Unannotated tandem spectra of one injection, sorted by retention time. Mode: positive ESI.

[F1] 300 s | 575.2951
227.1280 1.000
397.2172 0.731
171.1005 0.724
387.1970 0.706
557.3023 0.665
539.2880 0.587
199.0958 0.549
415.2303 0.549
401.2160 0.493
277.1390 0.458
558.2942 0.437
245.1350 0.388
383.2057 0.381
388.1782 0.360
263.1305 0.339
351.2151 0.332
189.1109 0.325
231.1148 0.325

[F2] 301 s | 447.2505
429.2456 1.000
245.1404 0.935
213.1114 0.353
227.1272 0.320
430.2457 0.305
259.1548 0.286
273.1677 0.257
231.1220 0.240
203.1275 0.233
277.1433 0.193
228.1301 0.160
214.1083 0.112
274.1775 0.101
232.1250 0.097
217.1507 0.084
210.1085 0.079
189.1147 0.078
241.1358 0.078

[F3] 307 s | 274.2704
274.2729 1.000
256.2602 0.478
257.2628 0.146
226.2517 0.140
163.1151 0.123
157.0640 0.118
95.0890 0.109
183.1250 0.102
197.1140 0.101
257.1728 0.090
217.1409 0.088
197.1538 0.078
203.1783 0.076
239.1771 0.064
238.2600 0.043

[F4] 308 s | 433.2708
217.1434 1.000
273.1680 0.934
415.2706 0.779
416.2734 0.427
369.2197 0.211
189.1105 0.167
431.2380 0.128
135.0797 0.115
431.2802 0.114
229.1483 0.104
397.1913 0.082
354.2075 0.079
189.0705 0.077
223.0907 0.076
93.0656 0.074
171.1067 0.072
349.2062 0.070
183.0988 0.064

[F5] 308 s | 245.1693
245.1727 1.000
227.1639 0.119
135.1168 0.099
153.1237 0.075
227.1302 0.056
181.1210 0.048
187.0923 0.044
145.0877 0.043
109.1016 0.041
121.0316 0.041
217.1349 0.039
220.1568 0.035
136.1208 0.035
127.1074 0.034
200.1741 0.034
109.0675 0.033
119.9529 0.030
95.0398 0.026

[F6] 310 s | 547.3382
387.2392 1.000
529.3306 0.668
359.2428 0.617
369.2213 0.583
217.1372 0.317
171.1025 0.294
245.1438 0.274
189.1131 0.234
388.2417 0.230
530.3394 0.214
139.0789 0.200
267.1934 0.200
511.3339 0.187
273.1077 0.155
293.2090 0.149
545.3770 0.147
503.2900 0.145
434.2852 0.139

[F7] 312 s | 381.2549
381.2563 1.000
379.1985 0.113
165.0914 0.070
137.0588 0.045
191.1405 0.040
173.0644 0.040
225.1115 0.040
363.2194 0.040
363.2523 0.039
334.2491 0.037
207.1313 0.034
352.1530 0.034
195.1427 0.033
201.1201 0.033
260.1067 0.033
255.1650 0.032
365.2133 0.032
209.0796 0.031

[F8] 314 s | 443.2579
441.2576 1.000
441.2372 0.924
227.1263 0.890
171.1391 0.873
217.1447 0.610
140.0700 0.568
153.0845 0.551
151.1196 0.525
311.1581 0.517
427.2620 0.509
217.1672 0.492
231.0698 0.475
169.0398 0.466
350.2241 0.466
165.1349 0.449
229.1331 0.441
283.0842 0.441
181.0865 0.424

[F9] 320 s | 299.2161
281.2117 1.000
282.2139 0.546
281.1796 0.141
279.2290 0.118
127.0886 0.110
197.1199 0.091
183.1121 0.090
219.2115 0.085
205.1320 0.082
245.1831 0.075
297.2496 0.075
263.2295 0.074
263.1779 0.073
221.2298 0.071
229.1211 0.070
196.1434 0.066
239.0956 0.060
149.0957 0.058

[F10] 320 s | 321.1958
259.1789 1.000
305.1719 0.981
176.0827 0.903
319.2340 0.746
205.0309 0.706
107.0504 0.677
141.0654 0.667
233.1497 0.667
251.0397 0.657
292.1545 0.657
233.0973 0.628
207.1349 0.618
303.2303 0.618
239.1896 0.608
304.1847 0.608
136.0554 0.589
189.1262 0.589
319.2988 0.589

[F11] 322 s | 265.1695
165.1295 1.000
155.0544 0.913
249.2192 0.826
75.0417 0.782
224.0879 0.782
201.1484 0.754
208.0004 0.724
193.1526 0.666
75.0667 0.652
247.2385 0.652
109.0982 0.391
231.1372 0.377
143.0804 0.261

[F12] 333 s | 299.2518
282.2796 1.000
209.1123 0.337
191.1088 0.218
257.2467 0.210
283.2850 0.210
235.2051 0.196
238.1852 0.191
254.2042 0.191
281.2546 0.186
262.2197 0.180
97.1020 0.178
181.1201 0.170
227.1260 0.164
263.2021 0.159
121.1012 0.154
189.1242 0.154
253.2701 0.154
221.2288 0.151

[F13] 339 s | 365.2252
166.1018 1.000
363.2229 0.891
363.2522 0.879
132.8614 0.855
95.0481 0.783
258.1888 0.747
150.1059 0.662
329.2487 0.639
349.2344 0.639
179.1364 0.626
249.0485 0.626
233.1901 0.602
201.0460 0.590
324.1859 0.554
349.8468 0.554
291.0984 0.530
363.2984 0.530
289.1793 0.494

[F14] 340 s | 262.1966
217.1438 1.000
245.1756 0.586
199.1326 0.349
218.1454 0.243
171.1376 0.084
171.1062 0.079
135.0846 0.068
111.0839 0.063
131.0851 0.062
95.0847 0.060
215.0478 0.057
125.0949 0.054
154.0794 0.054
107.0897 0.053
217.0709 0.053
209.1514 0.051
91.0552 0.049
246.1501 0.043

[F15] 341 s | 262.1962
217.1406 1.000
245.1741 0.789
199.1336 0.558
135.0742 0.166
200.1425 0.166
218.1338 0.151
151.0744 0.147
217.0882 0.116
246.1735 0.112
247.1513 0.112
171.1407 0.103
183.1372 0.101
151.1088 0.099
189.1111 0.091
245.2271 0.091
227.1629 0.086
125.0945 0.080
163.1155 0.060

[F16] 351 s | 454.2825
313.2742 1.000
227.1288 0.609
436.2882 0.345
181.1150 0.330
239.1192 0.326
99.0393 0.287
221.1292 0.283
382.2760 0.268
314.2802 0.260
282.2824 0.248
267.1260 0.244
421.3504 0.233
142.0867 0.217
239.0780 0.217
437.2903 0.213
320.0758 0.205
215.1526 0.202
419.3295 0.202

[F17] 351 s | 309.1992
291.1965 1.000
292.1983 0.384
165.0892 0.238
193.1199 0.171
307.0986 0.123
171.1030 0.117
189.1070 0.113
179.1068 0.101
261.1812 0.100
190.1145 0.093
245.1980 0.086
235.2104 0.078
275.2057 0.076
273.1874 0.075
154.0957 0.073
166.0950 0.072
81.0664 0.070
153.0983 0.070

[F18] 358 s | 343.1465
163.0745 1.000
105.0341 0.180
315.2152 0.158
164.0753 0.085
307.2626 0.075
165.1295 0.067
110.0632 0.051
171.1207 0.051
306.2440 0.050
341.2030 0.049
308.1559 0.039
129.1003 0.038
278.1836 0.036
291.0862 0.036
227.1645 0.032
341.2316 0.032
227.0392 0.031
251.1864 0.031

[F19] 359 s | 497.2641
184.0748 1.000
495.3065 0.261
104.1060 0.195
258.1110 0.189
155.1039 0.172
373.2009 0.149
214.1379 0.145
181.0310 0.137
225.1116 0.137
184.1180 0.129
364.2101 0.122
378.0904 0.122
255.1472 0.118
291.1566 0.118
171.0771 0.116
331.2525 0.116
163.0707 0.114
167.1113 0.112

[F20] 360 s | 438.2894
266.2839 1.000
284.2958 0.326
395.2549 0.193
420.2785 0.175
155.0069 0.114
364.2670 0.096
103.0451 0.082
161.1377 0.078
93.0712 0.075
85.0475 0.074
269.1880 0.070
265.2311 0.069
139.1117 0.067
173.1183 0.066
184.1112 0.064
147.1069 0.061
215.0732 0.061
199.1427 0.059

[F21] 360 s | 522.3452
184.0713 1.000
185.0754 0.095
99.0398 0.051
337.0930 0.033
397.2128 0.032
467.2696 0.030

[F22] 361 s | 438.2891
266.2811 1.000
284.2932 0.344
267.2892 0.275
420.2815 0.262
285.2973 0.175
226.0511 0.118
268.2873 0.107
436.2755 0.105
364.2583 0.098
395.2627 0.093
435.7453 0.084
157.0976 0.080
421.2792 0.072
173.0288 0.071
265.1458 0.071
198.0534 0.069
397.2654 0.068
393.2573 0.064

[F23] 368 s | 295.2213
277.2171 1.000
278.2159 0.117
179.1453 0.092
151.1109 0.064
259.2021 0.059
161.1309 0.047
93.0689 0.046
97.1005 0.042
147.1206 0.042
135.1160 0.041
293.2081 0.041
161.1082 0.038
119.0890 0.034
277.1730 0.034
249.2233 0.033
121.0973 0.031
193.1243 0.031
178.1720 0.031

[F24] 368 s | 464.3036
292.2952 1.000
293.2967 0.457
311.3142 0.415
446.3098 0.293
363.2068 0.259
129.0915 0.235
310.3016 0.223
151.1497 0.216
213.1100 0.213
253.1380 0.210
310.3370 0.207
249.2626 0.198
446.2856 0.198
281.1542 0.189
136.0701 0.177
142.0251 0.177
235.1614 0.171
310.1615 0.171

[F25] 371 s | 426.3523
426.3576 1.000
424.2671 0.106
365.1458 0.067
203.1069 0.064
247.2459 0.063
211.1101 0.062
85.0252 0.055
112.0610 0.053
165.0872 0.048
187.1538 0.046
169.0864 0.045
378.6630 0.045
220.9726 0.043
287.2397 0.043
380.3355 0.042
139.1045 0.041
165.1604 0.040
263.1658 0.040

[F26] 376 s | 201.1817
201.1815 1.000
103.0748 0.315
98.1051 0.261
183.1013 0.197
116.0428 0.171
126.1113 0.163
120.0549 0.155
183.1210 0.149
182.1250 0.133
99.0779 0.123
166.1296 0.117
127.1173 0.109
185.1207 0.101
161.0947 0.096

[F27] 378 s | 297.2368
279.2313 1.000
280.2306 0.392
297.2407 0.237
295.2297 0.199
181.1622 0.155
196.1762 0.146
95.0857 0.141
191.1780 0.098
251.1582 0.096
100.0765 0.095
135.1207 0.095
240.8787 0.093
99.0815 0.090
281.2367 0.089
239.1273 0.087
233.1934 0.086
167.1056 0.083
257.2259 0.080

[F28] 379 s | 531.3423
531.3501 1.000
371.2385 0.112
513.3354 0.096
529.3266 0.078
511.3221 0.065
344.2493 0.060
127.1090 0.057
165.0918 0.049
528.2952 0.048
95.0877 0.046
89.0526 0.045
343.2411 0.043
195.0986 0.042
190.1134 0.041
198.1173 0.041
231.1154 0.041
277.2142 0.041
183.0981 0.041

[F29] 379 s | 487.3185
487.3256 1.000
109.1015 0.050
325.2131 0.043
206.2010 0.042
219.0561 0.041
425.2560 0.038
451.3213 0.037
417.2741 0.036
470.3640 0.035
123.0398 0.034
125.0936 0.034
249.2173 0.033
179.1017 0.032
382.3035 0.032
442.1839 0.032
181.0844 0.031
166.0944 0.031
227.1036 0.031

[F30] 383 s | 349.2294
349.2324 1.000
259.1647 0.050
237.1113 0.049
181.0766 0.040
347.2201 0.039
303.2273 0.039
293.0429 0.038
305.1774 0.036
267.2333 0.035
289.2188 0.035
305.2135 0.035
347.2545 0.033
166.0894 0.033
302.2027 0.033
347.1501 0.031
191.0657 0.029
247.1315 0.025
203.1105 0.024

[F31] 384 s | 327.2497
281.2129 1.000
309.2348 0.271
279.2358 0.215
189.1114 0.135
263.2071 0.127
279.2013 0.120
282.2076 0.115
145.0770 0.111
175.1069 0.104
113.1028 0.096
91.0512 0.089
283.2120 0.089
169.0979 0.079
93.0697 0.076
217.1382 0.074
262.2209 0.073
123.1169 0.071
282.1623 0.060

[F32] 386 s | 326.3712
281.2106 1.000
279.2315 0.480
251.2371 0.301
263.2069 0.230
151.1129 0.222
282.2004 0.206
285.2761 0.195
186.2251 0.192
313.1061 0.182
156.1059 0.163
253.1742 0.157
151.1466 0.152
217.1516 0.152
280.2280 0.152
307.2705 0.146
95.0863 0.144
265.2509 0.141
271.2237 0.136

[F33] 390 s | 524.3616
524.3672 1.000
184.0734 0.907
104.1062 0.214
337.2743 0.189
211.1283 0.085
171.1009 0.077
507.3559 0.077
89.0565 0.075
467.3508 0.057
279.2318 0.057
209.1160 0.056
228.1369 0.056
258.1067 0.054
355.2354 0.054
506.3649 0.054
185.0728 0.053
509.4168 0.053
341.3015 0.052

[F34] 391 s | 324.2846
324.2875 1.000
81.0706 0.298
177.1289 0.271
222.1368 0.231
277.2056 0.220
107.0887 0.208
167.1398 0.196
171.1207 0.192
101.0639 0.188
305.2414 0.188
165.9019 0.177
306.2970 0.169
263.1354 0.153
121.0949 0.133
307.2748 0.133
261.2071 0.067
244.1749 0.063

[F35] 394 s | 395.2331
395.2384 1.000
377.3205 0.161
181.0884 0.063
393.2984 0.062
151.0857 0.035
253.1087 0.035
293.1788 0.034
360.2940 0.034
195.1192 0.033
91.0528 0.029
133.0875 0.029
201.1286 0.028
97.1015 0.027
143.0772 0.025
223.1003 0.025
379.3435 0.025
164.1555 0.024
190.1308 0.024

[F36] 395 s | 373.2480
203.1254 1.000
217.1416 0.539
171.1392 0.325
311.2939 0.165
125.0969 0.154
218.1456 0.154
83.0804 0.149
92.0564 0.144
157.1220 0.144
255.1189 0.141
329.1904 0.141
204.0584 0.131
239.1242 0.131
163.0771 0.126
219.0918 0.120
217.1078 0.113
343.2487 0.110
221.1857 0.107

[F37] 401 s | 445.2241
445.2306 1.000
443.3343 0.728
315.0943 0.114
389.1675 0.085
259.0326 0.068
425.3345 0.058
333.1096 0.038
427.3466 0.037
344.1702 0.035
390.1765 0.032
407.3159 0.031
425.2821 0.030
313.2428 0.029
343.1650 0.029
100.1125 0.027
161.1013 0.027
397.3302 0.026
161.1310 0.025

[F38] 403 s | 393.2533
195.1213 1.000
111.0781 0.804
95.0863 0.742
195.1006 0.639
331.1992 0.608
293.1306 0.598
159.1069 0.588
345.2421 0.505
377.2987 0.505
378.3362 0.464
347.1705 0.454
177.1069 0.433
95.0486 0.423
373.2396 0.402
253.1023 0.382
391.2818 0.289
263.0760 0.258
131.1022 0.227

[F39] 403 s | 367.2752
365.2686 1.000
365.1544 0.151
189.1228 0.129
351.3036 0.120
195.0940 0.116
109.0974 0.107
287.1101 0.107
306.2064 0.107
249.2245 0.103
344.2678 0.100
350.3034 0.092
323.1774 0.081
329.2020 0.072
347.2118 0.072
348.1765 0.072
236.0973 0.070
338.2281 0.070
189.1818 0.052

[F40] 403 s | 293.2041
293.2076 1.000
275.2018 0.129
223.1324 0.086
159.1216 0.075
247.2097 0.061
123.0852 0.053
121.0607 0.050
95.0479 0.043
167.1483 0.041
105.0704 0.041
107.0842 0.041
152.1079 0.040
169.1036 0.038
187.1158 0.037
286.0879 0.037
257.1817 0.035
275.1670 0.033
137.0965 0.032

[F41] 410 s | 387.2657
217.1442 1.000
359.2448 0.299
360.2462 0.148
199.1316 0.110
218.1518 0.101
97.1017 0.090
189.1511 0.087
189.1153 0.061
184.0834 0.058
227.1288 0.053
352.3230 0.051
125.0911 0.050
107.0850 0.049
195.0961 0.044
311.2012 0.042
153.1336 0.037
361.2040 0.037
131.0753 0.035

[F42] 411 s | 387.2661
217.1433 1.000
199.1365 0.229
359.2470 0.206
218.1368 0.132
171.1386 0.126
97.1002 0.114
360.2486 0.105
341.2323 0.101
111.0800 0.084
232.1507 0.084
171.0959 0.083
125.1028 0.073
153.0908 0.068
93.0731 0.066
149.1286 0.064
253.1660 0.063
123.1152 0.059
181.0891 0.058

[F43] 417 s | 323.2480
98.9852 1.000
107.0483 0.807
121.0979 0.711
211.1560 0.603
157.1063 0.554
251.1931 0.554
279.1966 0.494
193.0786 0.434
249.1846 0.422
207.0843 0.385
320.3293 0.337

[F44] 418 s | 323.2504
321.2374 1.000
235.1211 0.513
304.1314 0.448
145.0977 0.409
179.0329 0.351
177.1555 0.312
83.0834 0.286
168.1819 0.286
181.0828 0.260
215.1835 0.260
251.2118 0.260
277.1577 0.260
279.2739 0.260
307.2793 0.260
265.1414 0.240
279.2216 0.240
307.2347 0.162
183.1319 0.149

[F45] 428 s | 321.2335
321.2378 1.000
93.0707 0.083
277.2195 0.072
137.0547 0.058
247.0988 0.048
239.2301 0.046
247.1322 0.042
125.0042 0.034
238.0332 0.033
319.1841 0.032
164.0775 0.031
319.1534 0.031
276.1689 0.028
196.9754 0.016
198.2261 0.016
268.7810 0.016
108.1186 0.012

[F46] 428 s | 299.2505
271.2250 1.000
237.2203 0.266
283.2564 0.262
272.2304 0.249
113.0958 0.162
254.2160 0.159
253.2141 0.155
219.2112 0.124
151.0849 0.117
261.1150 0.112
239.2396 0.107
179.1412 0.098
89.0597 0.097
217.1945 0.092
257.2426 0.092
97.0517 0.085
97.1077 0.085
99.0759 0.080

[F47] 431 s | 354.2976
331.3080 1.000
90.0531 0.579
332.3016 0.545
99.0626 0.316
313.2996 0.248
332.3269 0.234
192.1800 0.212
287.0007 0.175
293.2969 0.169
113.0789 0.164
349.3195 0.161
135.1176 0.158
315.6658 0.152
331.2549 0.150
97.0454 0.147
131.0869 0.147
183.0987 0.147
133.0791 0.141

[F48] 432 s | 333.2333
315.2549 1.000
209.0838 0.826
124.1250 0.810
190.1693 0.762
313.2688 0.746
226.1233 0.698
331.2383 0.587
149.9266 0.286
190.2060 0.286

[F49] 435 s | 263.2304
263.2332 1.000
245.2282 0.449
137.1315 0.250
246.2332 0.199
135.1140 0.182
95.0749 0.178
220.2218 0.178
97.0652 0.171
161.1348 0.171
163.1479 0.158
235.2440 0.147
137.0995 0.134
227.1637 0.134
145.0632 0.103
182.8632 0.062
219.1984 0.058

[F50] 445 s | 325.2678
279.2324 1.000
169.1230 0.346
261.2095 0.168
252.2366 0.155
107.0855 0.151
251.2375 0.149
323.2776 0.112
135.1073 0.109
123.1137 0.104
113.0880 0.100
247.2377 0.090
98.0996 0.087
205.0852 0.087
141.1293 0.085
173.1144 0.085
279.1834 0.083
280.2378 0.083
285.2939 0.083

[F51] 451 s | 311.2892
311.2898 1.000
265.2484 0.439
247.2410 0.304
109.1006 0.201
266.2613 0.156
248.2433 0.150
100.0730 0.135
123.1157 0.135
111.1056 0.119
173.1206 0.119
129.0903 0.115
135.1199 0.111
228.2034 0.109
274.1786 0.107
205.1911 0.105
253.2282 0.099
125.0545 0.090
163.1366 0.086

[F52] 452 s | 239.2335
95.0834 1.000
109.0973 0.653
81.0646 0.509
85.1004 0.329
165.1564 0.245
167.1111 0.235
170.1201 0.227
163.0654 0.220
97.0973 0.191
99.1147 0.184
91.1134 0.159
151.1481 0.141
239.2334 0.141
221.0752 0.123
110.1013 0.069

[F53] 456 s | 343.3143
97.1038 1.000
171.0999 0.256
111.1122 0.223
95.0816 0.206
241.1897 0.206
123.0768 0.193
265.1167 0.193
341.2643 0.176
190.1728 0.166
273.1714 0.159
195.2077 0.153
283.2879 0.140
343.3102 0.130
260.2089 0.126
269.2519 0.113
251.0837 0.090
251.7502 0.047

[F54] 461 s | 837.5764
835.5803 1.000
834.5369 0.887
835.5157 0.636
493.3588 0.576
349.2205 0.536
339.2072 0.510
477.3737 0.497
184.0674 0.470
309.1953 0.470
491.2634 0.437
143.1012 0.430
275.1213 0.404
337.2267 0.404
401.1689 0.404
467.2884 0.391
432.1907 0.377
311.2170 0.371
528.3058 0.364

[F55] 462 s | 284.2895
284.2922 1.000
181.1634 0.105
265.2527 0.075
155.1433 0.060
282.2826 0.057
207.2179 0.056
240.2536 0.047
157.1218 0.046
247.2383 0.044
195.0939 0.040
121.1015 0.039
113.0580 0.037
167.1055 0.037
219.2211 0.037
109.1011 0.035
185.0750 0.035
227.2020 0.034
130.0943 0.033

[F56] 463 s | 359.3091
341.3059 1.000
267.2640 0.636
342.3076 0.207
285.2744 0.144
249.2517 0.134
125.1289 0.126
343.3111 0.122
268.2752 0.114
95.0797 0.109
127.1459 0.092
182.1635 0.090
323.1791 0.090
172.0540 0.089
137.1284 0.086
357.1472 0.082
123.1160 0.081
201.1897 0.078
109.0974 0.069

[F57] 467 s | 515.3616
191.1752 1.000
173.1347 0.360
123.0401 0.335
187.1512 0.335
395.3524 0.242
221.1524 0.238
208.1349 0.217
203.1747 0.215
455.3506 0.215
233.1526 0.199
247.1566 0.179
147.1263 0.176
395.3294 0.174
161.1269 0.161
206.1638 0.161
188.1522 0.158
512.5156 0.154
247.1818 0.152

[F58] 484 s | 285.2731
249.1910 1.000
111.1153 0.775
103.0753 0.662
283.2592 0.637
159.1353 0.563
263.8884 0.500
249.2678 0.487
261.8819 0.475

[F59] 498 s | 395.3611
395.3665 1.000
201.1610 0.182
161.1237 0.152
187.1442 0.139
189.1624 0.135
289.2785 0.135
159.0907 0.126
329.3161 0.126
174.1299 0.124
341.3227 0.124
124.0879 0.115
123.1121 0.113
145.0994 0.113
335.1256 0.113
185.1314 0.111
255.1565 0.111
109.0921 0.108
241.1892 0.108

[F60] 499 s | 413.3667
395.3726 1.000
396.3546 0.558
255.2103 0.513
396.3842 0.506
374.9460 0.474
103.0594 0.449
241.1461 0.449
297.2499 0.449
165.1285 0.410
163.1407 0.372
245.0361 0.365
269.2211 0.346
353.3238 0.340
177.1257 0.314
178.1271 0.314
254.1160 0.314
160.1184 0.263
203.1770 0.263

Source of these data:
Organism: Mus musculus
Mass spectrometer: maXis
Preparation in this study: Mouse samples and SA113 culture extracts (EtOAc/CHCl3 or MeOH) analysed by LC-MS on a maXis qTOF instrument.
Sample: group: G2
Data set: Staphylococcus aureus SA113 - Mice atopic dermatitis experiments
